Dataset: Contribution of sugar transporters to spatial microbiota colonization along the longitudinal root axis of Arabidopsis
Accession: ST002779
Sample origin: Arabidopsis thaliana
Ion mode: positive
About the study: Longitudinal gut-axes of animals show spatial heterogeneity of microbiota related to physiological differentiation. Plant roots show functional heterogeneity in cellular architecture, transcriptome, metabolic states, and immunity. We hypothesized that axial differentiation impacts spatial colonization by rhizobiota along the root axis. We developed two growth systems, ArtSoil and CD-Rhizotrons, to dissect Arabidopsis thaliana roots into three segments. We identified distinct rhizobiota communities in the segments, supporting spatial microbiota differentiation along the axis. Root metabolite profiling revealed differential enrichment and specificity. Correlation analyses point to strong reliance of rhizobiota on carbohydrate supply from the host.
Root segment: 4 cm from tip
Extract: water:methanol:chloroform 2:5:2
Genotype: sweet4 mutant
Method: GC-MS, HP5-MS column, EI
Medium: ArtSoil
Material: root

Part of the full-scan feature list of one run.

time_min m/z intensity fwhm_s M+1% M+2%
7.47 106.0 3.5e3 2 - -
7.47 195.0 2.1e3 2 - -
7.50 168.9 1.4e3 1 - -
7.51 89.0 2.8e3 2 - -
7.51 189.0 2.7e3 2 23 -
7.52 205.0 2.1e3 2 - -
7.52 285.0 2.0e3 2 18 -
7.52 249.0 9.8e3 1 28 -
7.52 191.0 4.9e3 2 22 -
7.52 192.9 2.1e3 2 - -
7.52 373.0 1.5e3 1 - -
7.52 176.9 1.4e3 1 - -
7.52 86.1 6.8e3 2 - -
7.52 251.0 3.6e3 2 25 19
7.52 353.0 2.1e3 1 37 -
7.53 187.1 6.1e3 2 - -
7.53 188.1 1.9e3 2 - -
7.54 355.0 2.6e3 2 - -
7.55 97.1 5.5e3 2 - -
7.55 68.0 4.4e3 1 - -
7.55 82.0 2.8e3 2 - -
7.55 95.0 1.9e3 2 - -
7.55 81.0 1.8e3 3 - -
7.56 109.1 3.6e3 2 - -
7.56 124.1 2.4e3 1 - -
7.56 137.0 1.5e3 2 - -
7.56 89.0 2.0e3 2 - -
7.56 163.0 9.8e3 1 17 19
7.56 133.0 9.1e3 2 - -
7.56 256.0 6.5e3 1 18 10
7.56 211.0 5.8e3 1 19 12
7.56 135.0 4.8e3 2 - -
7.56 195.0 3.7e3 1 20 21
7.57 119.0 1.8e3 4 - -
7.60 168.0 2.6e3 2 - -
7.60 166.0 2.3e3 2 - -
7.60 151.0 4.6e3 1 17 -
7.64 355.0 1.8e3 1 - -
7.64 185.0 1.8e3 3 - -
7.64 187.0 1.3e3 2 - -
7.64 241.0 2.3e3 1 26 -
7.67 183.0 2.3e3 2 - -
7.67 140.0 5.5e3 2 - -
7.67 106.0 3.2e3 2 - -
7.67 355.0 2.4e3 1 - -
7.67 266.9 1.8e3 1 - -
7.68 99.0 8.9e3 2 - -
7.68 171.0 7.1e3 1 - -
7.68 101.0 6.5e3 2 - -
7.68 116.0 5.6e3 2 - -
7.68 105.0 5.3e3 2 - -
7.68 88.0 4.5e3 2 - -
7.68 189.0 3.4e3 2 - -
7.68 115.0 3.0e3 2 - -
7.68 157.0 1.9e3 2 - -
7.68 190.1 1.7e3 2 - -
7.68 104.0 1.0e4 2 - -
7.68 100.0 9.1e3 2 - -
7.68 162.0 6.1e3 1 - -
7.68 61.0 4.0e3 2 - -
7.68 87.0 2.7e3 2 - -
7.68 172.0 2.3e3 1 - -
7.68 163.0 1.9e3 1 - -
7.68 173.0 1.8e3 1 - -
7.68 204.0 1.7e3 1 - -
7.68 176.0 1.6e3 2 - -
7.68 188.0 1.5e3 2 - -
7.68 64.0 1.4e3 3 - -
7.69 225.0 2.9e3 1 21 -
7.69 227.0 2.0e3 2 - -
7.69 237.0 1.8e3 1 22 -
7.69 253.0 7.1e3 1 19 10
7.72 216.0 2.3e3 2 - -
7.72 188.0 2.1e3 1 - -
7.73 210.0 2.7e3 2 - -
7.73 68.1 2.6e3 2 - -
7.73 224.0 1.8e3 1 - -
7.74 83.1 1.0e4 1 - -
7.74 141.1 9.5e3 2 16 -
7.74 97.1 5.8e3 2 - -
7.74 140.1 4.4e3 1 - -
7.74 82.0 3.6e3 1 - -
7.74 67.0 3.1e3 2 - -
7.74 128.1 2.9e3 2 - -
7.74 111.0 2.2e3 2 - -
7.74 96.0 1.9e3 3 - -
7.78 146.0 1.7e3 2 - -
7.79 145.0 2.3e3 1 - -
7.80 201.0 1.8e3 2 - -
7.81 150.0 1.9e3 2 - -
7.81 228.0 1.7e3 1 24 -
7.81 112.1 9.9e3 2 - -
7.81 82.0 2.2e3 3 - -
7.81 181.0 7.3e3 2 9 9
7.82 169.1 7.7e3 1 14 10
7.86 85.1 1.2e4 2 - -
7.86 84.1 4.0e3 2 - -
7.86 140.0 1.4e3 2 - -
7.87 89.0 2.3e3 2 - -
7.87 216.1 1.7e3 1 - -
7.89 98.1 5.4e3 2 - -
7.89 112.1 4.7e3 2 - -
7.89 99.1 4.4e3 2 - -
7.89 113.1 4.4e3 2 - -
7.90 141.1 2.5e3 2 - -
7.91 214.1 1.7e3 2 - -
7.91 129.0 1.5e3 5 - -
7.92 91.0 5.0e3 2 - -
7.92 86.0 2.9e3 2 - -
7.92 195.0 2.0e3 1 18 -
7.92 120.0 1.7e3 1 - -
7.93 285.1 1.1e4 1 16 6
7.93 72.1 9.6e3 2 - -
7.93 118.0 5.4e3 2 - -
7.93 116.0 4.7e3 2 - -
7.93 108.0 3.9e3 1 - -
7.93 143.0 3.7e3 2 - -
7.93 63.0 3.3e3 2 - -
7.93 88.0 2.8e3 2 - -
7.93 200.0 2.3e3 1 - -
7.93 61.0 2.0e3 2 - -
7.93 198.0 2.0e3 2 - -
7.93 109.0 1.7e3 2 - -
7.93 232.0 1.6e3 2 - -
7.93 121.0 1.5e3 2 - -
7.93 103.9 1.3e3 2 - -
7.93 227.1 2.2e3 2 - -
7.93 95.0 1.9e3 6 - -
7.93 215.1 8.7e3 1 24 10
7.93 132.0 6.1e3 2 - -
7.94 83.1 3.4e3 2 - -
7.94 145.0 1.7e3 2 - -
7.94 173.0 1.4e3 2 - -
7.96 369.1 1.1e4 1 35 25
7.96 207.0 4.5e3 2 21 16
7.96 265.0 3.4e3 1 31 29
7.96 248.9 2.1e3 1 - -
7.97 117.0 1.1e4 2 - -
7.98 156.0 1.2e4 2 16 6
7.98 112.1 2.1e3 2 - -
7.98 85.1 1.1e4 2 - -
7.98 70.1 8.8e3 2 - -
7.98 99.1 4.0e3 2 - -
7.98 84.1 2.5e3 2 - -
7.99 141.1 5.1e3 2 - -
7.99 140.1 3.5e3 1 - -
7.99 218.1 1.0e4 1 25 11
7.99 100.0 3.0e3 3 - -
8.00 101.0 1.8e3 2 - -
8.03 138.9 1.8e3 2 - -
8.03 189.0 1.3e3 2 - -
8.03 170.0 4.0e3 2 - -
8.03 170.9 1.4e3 2 - -
8.03 230.0 1.3e3 1 - -
8.04 193.1 8.7e3 2 19 7
8.04 87.0 2.1e3 3 - -
8.04 128.0 2.3e3 2 - -
8.04 261.1 1.7e3 2 18 -
8.05 105.0 6.7e3 2 - -
8.05 86.0 2.1e3 2 - -
8.08 98.0 2.2e3 2 - -
8.08 139.0 1.3e3 2 - -
8.09 124.9 1.4e3 2 - -
8.09 227.1 8.6e3 2 27 14
8.09 217.0 3.9e3 1 19 9
8.10 226.0 1.4e3 2 - -
8.10 255.0 6.6e3 2 20 12
8.10 270.0 3.6e3 1 23 8
8.10 243.0 1.9e3 2 24 -
8.12 159.0 1.3e3 2 - -
8.13 111.0 2.1e3 2 - -
8.13 157.0 1.4e3 2 - -
8.15 110.0 5.6e3 2 - -
8.15 82.0 1.7e3 1 - -
8.15 224.0 1.6e3 1 25 -
8.15 180.0 6.2e3 1 - -
8.15 379.1 3.9e3 1 19 -
8.15 322.0 2.4e3 1 19 -
8.16 205.0 2.0e3 2 - -
8.16 192.9 2.0e3 1 20 20
8.16 265.0 1.1e4 1 28 24
8.16 74.1 9.0e3 2 - -
8.16 248.9 6.6e3 1 24 -
8.16 87.0 4.5e3 2 - -
8.16 250.9 2.3e3 1 - -
8.16 285.0 1.8e3 1 - -
8.16 114.0 1.6e3 2 - -
8.16 157.0 1.5e3 2 - -
8.17 99.0 1.1e4 2 - -
8.17 146.1 7.8e3 2 - -
8.17 100.0 5.5e3 2 - -
8.17 132.0 4.1e3 2 - -
8.17 186.0 3.1e3 2 - -
8.17 204.0 2.8e3 2 - -
8.17 64.0 2.1e3 2 - -
8.17 101.0 1.9e3 2 - -
8.17 87.9 1.4e3 2 - -
8.18 135.0 3.3e3 4 - -
8.19 174.1 9.3e3 2 - -
8.21 209.0 2.5e3 2 12 -
